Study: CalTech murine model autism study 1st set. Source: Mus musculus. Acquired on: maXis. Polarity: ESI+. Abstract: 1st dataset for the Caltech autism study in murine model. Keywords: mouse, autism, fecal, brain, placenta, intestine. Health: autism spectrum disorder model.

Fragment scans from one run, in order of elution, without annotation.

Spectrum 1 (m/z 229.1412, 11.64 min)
[109.102,12.5]  [119.983,25.5]  [133.988,18.8]  [142.022,7.7]  [145.957,12.5]  [148.087,8.7]  [163.965,32.2]  [171.113,8.2]  [181.982,16.8]  [211.123,19.2]  [214.136,11.5]  [229.140,100.0]

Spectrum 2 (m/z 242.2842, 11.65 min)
[85.103,6.4]  [116.971,9.2]  [154.129,6.4]  [172.055,4.7]  [202.893,4.5]  [222.873,8.9]  [223.051,7.3]  [227.095,5.3]  [242.286,100.0]

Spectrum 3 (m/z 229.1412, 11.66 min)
[148.091,8.9]  [165.955,7.9]  [168.035,7.9]  [172.886,5.7]  [186.977,14.6]  [187.981,5.4]  [188.103,8.9]  [211.124,9.6]  [229.141,100.0]

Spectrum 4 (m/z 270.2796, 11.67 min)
[79.054,8.0]  [80.950,13.8]  [81.068,6.4]  [83.089,11.6]  [101.069,8.3]  [160.028,5.8]  [184.889,4.6]  [210.892,6.4]  [233.196,5.2]  [237.218,5.8]  [268.267,6.7]  [270.282,100.0]

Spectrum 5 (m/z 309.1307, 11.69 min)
[112.036,14.1]  [112.112,11.6]  [120.044,11.6]  [135.124,20.7]  [153.047,11.6]  [180.081,18.7]  [189.117,10.6]  [235.101,9.1]  [270.293,25.2]  [290.230,10.6]  [292.109,9.6]  [307.105,16.2]  [307.228,9.6]  [309.133,100.0]

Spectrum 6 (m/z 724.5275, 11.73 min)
[129.059,17.7]  [184.073,25.0]  [197.131,28.1]  [203.175,22.7]  [264.269,40.0]  [282.861,15.8]  [292.102,15.4]  [361.273,100.0]  [362.285,57.7]  [364.271,27.7]  [583.512,20.8]  [685.429,26.1]  [686.423,18.8]  [724.534,99.6]

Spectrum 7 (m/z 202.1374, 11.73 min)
[103.092,11.6]  [120.058,100.0]  [123.115,12.4]  [132.060,12.0]  [141.936,13.7]  [142.167,9.4]  [162.911,14.2]  [174.068,11.2]  [177.955,12.0]  [177.985,15.9]  [182.962,9.0]  [186.104,8.2]  [202.139,73.8]

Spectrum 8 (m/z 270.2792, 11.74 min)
[80.950,4.5]  [135.005,6.9]  [137.048,4.5]  [140.071,7.6]  [172.097,5.7]  [226.117,5.0]  [233.004,8.7]  [270.282,100.0]

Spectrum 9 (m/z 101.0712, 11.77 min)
[98.007,9.1]  [101.071,100.0]

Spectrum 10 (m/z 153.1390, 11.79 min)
[112.112,4.9]  [124.086,12.5]  [125.106,4.3]  [134.076,8.8]  [137.061,7.3]  [153.140,100.0]

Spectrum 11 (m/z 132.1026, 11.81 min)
[86.098,52.6]  [87.101,8.6]  [88.006,6.8]  [101.011,13.8]  [109.018,5.7]  [111.020,20.4]  [115.967,8.6]  [120.025,4.6]  [121.963,17.1]  [132.103,100.0]

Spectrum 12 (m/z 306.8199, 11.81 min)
[80.948,39.6]  [82.946,36.3]  [86.061,10.0]  [90.977,12.9]  [140.905,9.6]  [158.038,9.6]  [162.995,7.9]  [189.101,13.3]  [236.991,12.9]  [261.192,14.6]  [267.111,10.0]  [304.971,12.1]  [305.160,100.0]  [305.302,8.8]
